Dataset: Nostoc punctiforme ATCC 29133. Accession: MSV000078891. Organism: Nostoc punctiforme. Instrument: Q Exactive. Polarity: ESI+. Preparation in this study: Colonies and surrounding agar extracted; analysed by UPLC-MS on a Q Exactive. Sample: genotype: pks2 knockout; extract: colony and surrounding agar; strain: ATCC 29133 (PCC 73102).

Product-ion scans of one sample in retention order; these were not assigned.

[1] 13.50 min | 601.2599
83.0984,2%;
107.9666,23%;
229.2567,1%;
270.9833,2%;
308.9419,3%;
342.8711,3%;
356.9090,7%;
357.9179,2%;
360.8816,32%;
362.8771,3%;
378.8916,30%;
383.8971,3%;
395.8815,10%;
401.9090,2%;
404.8507,2%;
413.8884,2%;
465.7301,2%;
469.0334,3%;
471.8166,2%;
536.0015,3%;
542.1780,7%;
601.2601,100%

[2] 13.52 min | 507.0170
107.9668,23%;
195.0018,5%;
280.8989,6%;
298.9109,49%;
316.9193,5%;
321.9285,7%;
326.9049,5%;
377.0603,6%;
392.8534,6%;
407.0641,4%;
439.0296,64%;
440.0341,8%;
457.0398,18%;
467.2034,20%;
480.0553,7%;
494.2372,4%;
505.1413,4%;
505.3332,100%

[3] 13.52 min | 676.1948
57.0704,5%;
60.9947,4%;
92.0465,13%;
107.9667,23%;
283.2994,5%;
303.9947,7%;
336.9509,5%;
364.9680,8%;
376.2914,6%;
416.9083,53%;
434.9186,48%;
439.0276,8%;
457.9352,8%;
507.0171,11%;
585.1846,11%;
595.2437,100%;
629.5838,6%;
646.3080,7%

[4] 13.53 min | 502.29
90.9771,6%;
107.9668,33%;
120.9660,7%;
164.0080,4%;
232.9270,30%;
250.9375,23%;
255.9440,7%;
267.9277,5%;
288.9220,4%;
339.2875,11%;
341.2360,5%;
350.8903,13%;
377.0603,29%;
392.8582,5%;
416.8398,4%;
441.2336,17%;
442.2396,6%;
459.2457,100%;
460.2507,31%;
502.2896,6%

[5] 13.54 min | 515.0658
107.9667,6%;
232.9392,7%;
250.9502,8%;
276.9280,13%;
294.9388,13%;
299.9442,5%;
312.9195,8%;
320.8877,5%;
338.8992,38%;
353.1262,4%;
356.9095,100%;
357.9117,6%;
361.9142,11%;
374.9185,5%;
379.9257,17%;
389.0536,25%;
407.0639,48%;
412.0698,11%;
428.8366,9%;
430.0800,6%;
434.0376,4%;
446.8473,6%;
451.0229,13%;
452.0450,6%;
469.0345,27%;
470.0368,4%;
475.2112,17%;
492.0491,5%

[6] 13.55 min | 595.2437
91.0579,9%;
107.9668,100%;
116.8387,5%;
214.8400,6%;
220.9339,6%;
282.9786,8%;
288.9216,21%;
355.0700,12%;
406.6562,6%;
595.2447,98%

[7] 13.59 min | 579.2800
107.9667,12%;
230.9922,7%;
249.0036,6%;
341.0488,5%;
353.2646,100%;
354.2675,24%;
421.8393,6%;
475.2085,6%

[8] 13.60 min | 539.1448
85.1017,4%;
87.0443,8%;
90.9770,8%;
92.0387,6%;
107.9668,42%;
219.0529,19%;
239.2361,5%;
272.9561,10%;
282.9038,21%;
298.9094,34%;
299.0616,4%;
300.0599,7%;
300.9130,7%;
301.0590,5%;
316.9217,5%;
321.9253,15%;
340.9321,6%;
361.9072,4%;
370.8746,8%;
385.0815,16%;
429.1768,7%;
456.0208,18%;
457.1730,6%;
474.0306,17%;
475.2099,5%;
537.2499,100%;
537.3275,5%;
539.1446,19%

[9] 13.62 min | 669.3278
92.0463,11%;
107.9668,21%;
191.2050,5%;
267.1695,23%;
269.2147,5%;
318.1800,4%;
360.0319,5%;
398.2646,22%;
400.8648,5%;
454.8313,5%;
584.7608,5%;
601.2618,37%;
602.2646,6%;
669.3263,100%

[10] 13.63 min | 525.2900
107.9668,37%;
157.0833,8%;
167.9788,3%;
220.9342,8%;
288.9204,25%;
305.9116,7%;
327.0428,3%;
338.8678,3%;
353.3032,29%;
354.3070,9%;
370.8731,3%;
377.0602,22%;
392.8588,8%;
401.1844,16%;
416.8507,7%;
421.9645,4%;
434.8613,3%;
438.8282,3%;
439.0325,6%;
439.1672,3%;
463.2175,16%;
464.2231,6%;
479.8025,2%;
481.8064,2%;
483.1552,37%;
484.1594,8%;
485.1553,2%;
525.2867,100%

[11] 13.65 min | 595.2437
90.9766,8%;
92.0468,12%;
107.9667,93%;
117.1516,6%;
220.9324,11%;
230.1180,6%;
282.9779,10%;
288.9200,32%;
305.9093,9%;
355.0667,7%;
473.0112,6%;
475.2118,8%;
518.2549,7%;
595.2419,100%

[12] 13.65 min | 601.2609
82.9456,1%;
107.9669,28%;
308.9414,2%;
360.8832,3%;
366.2430,1%;
378.8935,3%;
398.4746,2%;
404.8518,1%;
452.8226,2%;
542.1741,3%;
569.3488,2%;
601.2607,100%

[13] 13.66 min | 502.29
90.9769,5%;
107.9668,37%;
120.9659,6%;
164.0076,7%;
214.9168,4%;
220.9340,5%;
232.9272,28%;
250.9374,24%;
255.9432,10%;
267.9284,6%;
273.9540,5%;
282.9033,4%;
339.2866,11%;
341.2343,6%;
350.8918,15%;
377.0615,8%;
438.8271,5%;
441.2358,19%;
442.2393,5%;
459.2465,100%;
460.2508,31%;
502.2881,8%

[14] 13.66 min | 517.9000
102.0913,30%;
107.9668,100%;
123.1162,8%;
267.9277,31%;
285.9381,8%;
290.9427,6%;
299.0621,15%;
368.3501,18%;
369.3535,6%;
389.0531,6%;
407.0634,8%;
428.8365,5%;
475.2091,13%;
476.2139,7%;
517.8979,7%

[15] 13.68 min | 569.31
89.0600,2%;
107.9668,53%;
198.9729,4%;
224.8147,2%;
299.8948,3%;
317.9069,3%;
347.2818,3%;
350.8925,3%;
416.8470,3%;
438.8306,9%;
454.8257,3%;
456.8573,2%;
460.8070,4%;
461.1472,3%;
464.8192,3%;
481.8029,3%;
483.8131,10%;
494.8202,12%;
495.8193,3%;
505.1313,4%;
524.5661,3%;
537.5046,3%;
553.5281,3%;
567.2908,3%;
569.3130,100%

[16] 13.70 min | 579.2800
107.9666,10%;
230.9924,6%;
249.0024,5%;
288.9202,4%;
341.0490,5%;
353.2645,100%;
354.2680,24%;
475.2114,7%;
579.2767,6%

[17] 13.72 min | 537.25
90.9771,2%;
92.0390,3%;
107.9666,17%;
167.0545,11%;
220.9338,3%;
223.0645,2%;
253.1964,2%;
269.9659,2%;
282.9025,11%;
285.2412,3%;
292.0315,3%;
298.9118,8%;
299.0605,21%;
300.0608,7%;
300.9144,6%;
301.0584,3%;
302.9280,3%;
323.9291,2%;
359.0258,2%;
404.8457,2%;
415.0348,4%;
421.8414,7%;
430.0399,2%;
432.1736,2%;
448.1819,2%;
456.0162,3%;
474.0322,3%;
537.2490,100%

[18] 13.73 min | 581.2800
107.9667,13%;
249.0032,5%;
353.2643,100%;
354.2681,40%;
355.2694,7%;
360.8804,8%;
378.8907,4%;
466.8210,12%;
475.2109,32%;
476.2087,7%;
581.2757,96%

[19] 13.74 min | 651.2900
92.0388,4%;
107.9666,14%;
155.0091,10%;
217.1942,14%;
235.2052,18%;
309.2415,4%;
325.2723,100%;
326.2753,23%

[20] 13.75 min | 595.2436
91.0577,6%;
107.9669,100%;
141.9325,4%;
160.0875,4%;
165.8170,4%;
220.9343,4%;
225.1040,4%;
238.8027,5%;
282.9045,9%;
288.9215,21%;
300.9903,5%;
355.0694,6%;
429.8493,5%;
595.2433,79%

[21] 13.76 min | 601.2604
107.9668,20%;
148.8694,1%;
168.0343,1%;
246.8625,1%;
261.2459,1%;
273.0030,1%;
290.9337,2%;
308.9435,2%;
360.8804,1%;
375.9792,1%;
391.2165,1%;
471.8147,1%;
569.3421,2%;
601.2604,100%

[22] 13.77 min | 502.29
90.9768,6%;
107.9669,47%;
120.9659,6%;
164.0078,5%;
214.9166,6%;
220.9336,7%;
232.9270,33%;
250.9377,20%;
255.9430,8%;
282.9038,5%;
339.2878,7%;
341.2351,8%;
350.8908,16%;
377.0616,6%;
392.8562,5%;
415.1796,4%;
438.8295,4%;
441.2354,20%;
459.2462,100%;
460.2509,30%;
502.2889,7%

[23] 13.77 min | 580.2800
107.9667,9%;
230.9923,7%;
249.0020,4%;
353.2646,100%;
354.2681,22%;
475.2118,18%

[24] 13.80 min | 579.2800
107.9670,10%;
230.9922,5%;
249.0020,7%;
341.0495,4%;
353.2647,100%;
354.2676,22%;
475.2123,6%

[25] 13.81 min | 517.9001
102.0914,51%;
104.1067,4%;
107.9668,100%;
123.1165,14%;
202.1067,7%;
249.9175,5%;
267.9276,21%;
284.1846,7%;
285.9381,7%;
289.9139,4%;
290.9426,8%;
299.0604,19%;
368.3507,45%;
369.3526,13%;
387.8640,5%;
387.9811,5%;
404.8495,4%;
407.0636,5%;
415.0343,4%;
428.8386,6%;
430.8366,5%;
446.8500,5%;
449.8746,7%;
475.2100,14%;
476.2158,6%;
517.9002,55%

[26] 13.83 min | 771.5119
92.0465,6%;
107.9666,12%;
195.0021,100%;
577.5125,13%;
601.2614,9%

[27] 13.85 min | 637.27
282.9775,6%;
311.2572,9%;
313.2728,6%;
369.2293,4%;
386.8851,5%;
595.2433,100%;
596.2462,37%;
597.2465,18%

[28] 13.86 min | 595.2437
50.9424,4%;
70.8797,5%;
90.9769,6%;
107.9668,100%;
120.0806,12%;
159.8011,6%;
179.1296,5%;
186.0440,7%;
219.9877,5%;
220.9326,9%;
282.9773,7%;
288.9207,24%;
300.9879,6%;
314.2292,6%;
337.0335,6%;
355.0681,8%;
380.8912,7%;
414.8349,6%;
435.8178,5%;
464.8175,7%;
498.4085,6%;
595.2429,91%

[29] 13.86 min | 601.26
71.9942,1%;
92.0478,1%;
107.9668,20%;
112.8680,1%;
270.9854,1%;
290.9335,3%;
307.9756,1%;
308.9424,2%;
360.8823,2%;
370.4123,1%;
528.7919,1%;
560.0790,1%;
569.3378,2%;
569.6754,2%;
601.2601,100%

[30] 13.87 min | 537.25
90.9771,3%;
91.0574,2%;
92.0386,3%;
107.9670,22%;
167.0548,6%;
220.9338,2%;
267.9279,1%;
282.9042,10%;
284.9152,3%;
285.2414,3%;
298.9078,5%;
299.0605,17%;
300.0608,7%;
300.9138,4%;
301.0585,2%;
302.9286,6%;
303.0015,2%;
324.2141,8%;
350.8907,2%;
367.8780,2%;
385.0309,2%;
404.8478,2%;
415.0373,2%;
421.8396,6%;
430.0387,7%;
456.0229,2%;
474.0298,2%;
537.2488,100%

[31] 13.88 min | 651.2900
107.9670,11%;
155.0099,13%;
325.2721,100%;
326.2744,21%

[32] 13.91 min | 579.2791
107.9666,9%;
230.9922,4%;
249.0031,6%;
341.0488,4%;
353.2646,100%;
354.2676,24%;
475.2115,5%

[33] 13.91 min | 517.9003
102.0914,44%;
107.9668,100%;
123.1165,12%;
167.0546,4%;
202.1065,7%;
267.9275,23%;
284.1846,5%;
285.9377,6%;
290.9439,4%;
299.0607,15%;
368.3506,34%;
369.3534,7%;
407.0662,5%;
431.8674,7%;
442.2502,4%;
446.8494,4%;
449.8768,6%;
475.2108,13%;
517.9005,31%

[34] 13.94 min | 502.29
90.9768,7%;
107.9668,47%;
120.9659,5%;
164.0075,5%;
214.9165,5%;
220.9326,5%;
232.9272,30%;
250.9381,25%;
255.9427,8%;
282.9037,6%;
339.2891,7%;
341.2342,11%;
350.8903,12%;
377.0590,5%;
392.8600,5%;
415.1799,5%;
441.2361,21%;
442.2374,6%;
459.2460,100%;
460.2509,36%;
461.2566,5%;
502.2878,9%

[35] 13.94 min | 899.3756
86.0965,5%;
92.0470,12%;
103.0281,4%;
107.9664,5%;
140.1398,6%;
203.9923,5%;
293.0544,18%;
311.0622,6%;
321.0468,42%;
423.0786,59%;
424.0832,7%;
455.1061,36%;
599.1470,24%;
617.1577,100%;
757.0054,6%;
853.3692,28%;
854.3691,9%

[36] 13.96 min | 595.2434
91.0575,5%;
107.9669,100%;
120.0805,29%;
267.3006,4%;
282.9773,6%;
285.0710,5%;
288.9215,15%;
305.7313,4%;
462.8094,8%;
521.6810,6%;
595.2432,87%

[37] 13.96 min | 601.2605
59.0496,1%;
79.9097,1%;
107.9669,19%;
160.1986,1%;
209.7713,1%;
263.8583,1%;
270.9855,1%;
290.9310,2%;
308.9422,2%;
310.1240,1%;
362.8871,1%;
538.3004,1%;
542.1760,1%;
601.2601,100%

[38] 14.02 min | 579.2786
107.9668,10%;
230.9921,6%;
249.0032,7%;
288.9211,5%;
341.0501,5%;
353.2646,100%;
354.2673,22%;
475.2122,6%

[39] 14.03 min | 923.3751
107.9667,10%;
293.0540,19%;
321.0477,43%;
423.0802,62%;
424.0740,4%;
437.0945,13%;
453.0964,4%;
455.1055,41%;
456.1081,6%;
599.1462,20%;
617.1578,100%;
618.1577,26%;
877.3743,23%;
878.3677,8%

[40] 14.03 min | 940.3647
107.9670,9%;
152.9746,5%;
180.9395,5%;
293.0524,10%;
321.0468,23%;
329.9612,5%;
423.0793,49%;
455.1046,26%;
599.1445,12%;
617.1556,100%;
618.1553,8%;
680.6583,9%;
779.2497,5%;
794.9563,6%;
877.3674,27%;
878.3743,20%;
930.8832,6%

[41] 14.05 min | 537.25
90.9768,3%;
91.0579,1%;
92.0468,3%;
107.9668,19%;
115.9373,1%;
123.1167,2%;
167.0547,7%;
226.8660,1%;
239.0953,1%;
282.9035,5%;
284.9160,2%;
285.2419,2%;
298.9119,2%;
299.0599,14%;
300.0611,7%;
300.9144,6%;
301.0570,2%;
302.9293,3%;
323.9294,2%;
364.8550,2%;
404.8511,1%;
414.2266,1%;
421.8397,3%;
537.2496,100%

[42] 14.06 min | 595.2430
91.0576,4%;
107.9668,100%;
120.0806,6%;
288.9195,22%;
299.8945,5%;
313.2042,5%;
339.8931,6%;
357.0135,5%;
451.6872,5%;
595.2443,74%

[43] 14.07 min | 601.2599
54.0656,1%;
89.0596,1%;
90.9771,1%;
107.9668,22%;
203.1451,1%;
243.9402,1%;
256.9441,1%;
270.9835,2%;
290.9347,2%;
304.1291,1%;
308.9446,1%;
404.8508,2%;
419.7585,1%;
452.8240,1%;
469.8156,1%;
471.8171,2%;
569.6718,2%;
601.2604,100%

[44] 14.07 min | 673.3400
107.9668,14%;
167.9125,1%;
167.9268,1%;
176.9923,2%;
195.0019,2%;
314.1657,2%;
325.2734,9%;
330.9934,2%;
349.0041,12%;
350.8895,2%;
476.8101,2%;
511.2871,2%;
595.2446,3%;
673.3395,100%

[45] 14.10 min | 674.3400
89.0600,7%;
92.0465,15%;
107.9667,100%;
153.9283,7%;
249.7888,6%;
325.2715,28%;
330.9924,15%;
349.0065,55%;
460.9620,7%;
549.4807,8%;
595.2418,40%;
674.3439,84%

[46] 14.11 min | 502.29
107.9668,55%;
120.9661,8%;
220.9330,5%;
232.9270,32%;
250.9373,22%;
255.9430,9%;
282.9025,6%;
339.2899,11%;
341.2355,12%;
350.8911,16%;
392.8573,6%;
438.8260,6%;
441.2349,16%;
442.2388,5%;
459.2462,100%;
460.2514,34%;
502.2893,7%

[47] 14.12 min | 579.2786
107.9670,13%;
230.9915,7%;
249.0019,6%;
288.9209,5%;
353.2647,100%;
354.2677,26%;
475.2120,5%

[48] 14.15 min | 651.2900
107.9668,11%;
155.0096,8%;
311.2559,5%;
325.2722,100%;
326.2747,24%

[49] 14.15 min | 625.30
89.0599,1%;
107.9669,12%;
297.8851,1%;
299.2575,5%;
345.9922,1%;
350.8895,2%;
367.8851,1%;
370.8744,1%;
409.8458,2%;
412.8596,2%;
414.8401,2%;
453.8955,1%;
467.3917,1%;
560.7693,1%;
562.7682,2%;
625.3018,100%

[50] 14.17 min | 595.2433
90.9769,6%;
91.0576,10%;
107.9668,100%;
114.1403,5%;
236.0448,5%;
268.2700,5%;
282.9787,11%;
285.0077,5%;
288.9214,21%;
298.8538,5%;
300.9862,5%;
339.8913,7%;
355.0702,7%;
384.8717,7%;
595.2408,78%

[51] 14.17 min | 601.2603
92.0387,3%;
107.9668,19%;
162.1356,1%;
290.9329,1%;
352.0510,1%;
373.9876,1%;
452.8212,1%;
471.8174,4%;
509.7999,1%;
527.1462,1%;
569.6780,1%;
601.2606,100%
